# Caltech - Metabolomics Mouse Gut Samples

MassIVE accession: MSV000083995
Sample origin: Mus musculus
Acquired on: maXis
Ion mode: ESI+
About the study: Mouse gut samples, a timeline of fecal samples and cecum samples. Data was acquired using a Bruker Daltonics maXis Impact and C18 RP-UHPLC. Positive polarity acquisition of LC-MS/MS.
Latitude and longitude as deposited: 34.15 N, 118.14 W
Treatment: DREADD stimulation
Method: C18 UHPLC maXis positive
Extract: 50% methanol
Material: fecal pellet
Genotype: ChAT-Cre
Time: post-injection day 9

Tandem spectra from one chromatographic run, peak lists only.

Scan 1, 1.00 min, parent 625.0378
622.0286 / 100
623.0316 / 18
540.0067 / 12
477.9893 / 5
558.0165 / 4
455.9883 / 3
393.9702 / 3
475.9963 / 3

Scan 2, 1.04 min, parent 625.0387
622.0289 / 100
623.0309 / 19
540.0058 / 13
477.9892 / 5
558.0158 / 4
455.9857 / 3
393.9700 / 3
475.9951 / 2

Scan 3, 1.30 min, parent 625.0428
622.0291 / 100
623.0321 / 19
540.0067 / 12
477.9898 / 5
558.0170 / 4
475.9948 / 3
393.9712 / 3
455.9879 / 2

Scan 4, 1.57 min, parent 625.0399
622.0287 / 100
623.0315 / 18
540.0063 / 11
477.9910 / 4
558.0169 / 4
475.9950 / 3
393.9706 / 3

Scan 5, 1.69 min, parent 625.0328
622.0289 / 100
623.0319 / 19
540.0076 / 11
477.9892 / 4
558.0168 / 3
393.9699 / 2
475.9929 / 2
455.9872 / 2

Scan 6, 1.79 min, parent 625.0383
622.0287 / 100
623.0312 / 18
540.0067 / 13
477.9884 / 4
558.0161 / 3
393.9706 / 3
475.9969 / 2
455.9869 / 2
413.9767 / 2

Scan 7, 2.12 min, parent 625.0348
622.0287 / 100
623.0316 / 20
540.0052 / 11
477.9892 / 5
558.0162 / 5
475.9958 / 3
393.9717 / 3
455.9876 / 3
541.0084 / 2

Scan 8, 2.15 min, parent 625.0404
622.0287 / 100
623.0328 / 18
540.0060 / 12
477.9894 / 4
558.0159 / 4
475.9955 / 2
393.9706 / 2
415.9727 / 2

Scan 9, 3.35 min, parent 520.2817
206.1169 / 100
520.2812 / 33
425.2434 / 21
277.1912 / 14
220.1352 / 14
207.1205 / 10
278.1983 / 9
112.1126 / 7
426.2444 / 6
508.1940 / 6

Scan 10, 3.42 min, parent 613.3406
613.3421 / 100
84.0780 / 3

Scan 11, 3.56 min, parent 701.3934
701.3932 / 100
644.0026 / 11
136.0752 / 5

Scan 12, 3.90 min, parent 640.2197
333.0630 / 100
542.2515 / 75
543.2543 / 20
334.0658 / 11
544.2512 / 7
524.2418 / 6
506.2321 / 5
540.2320 / 4
560.2655 / 4
507.2357 / 3
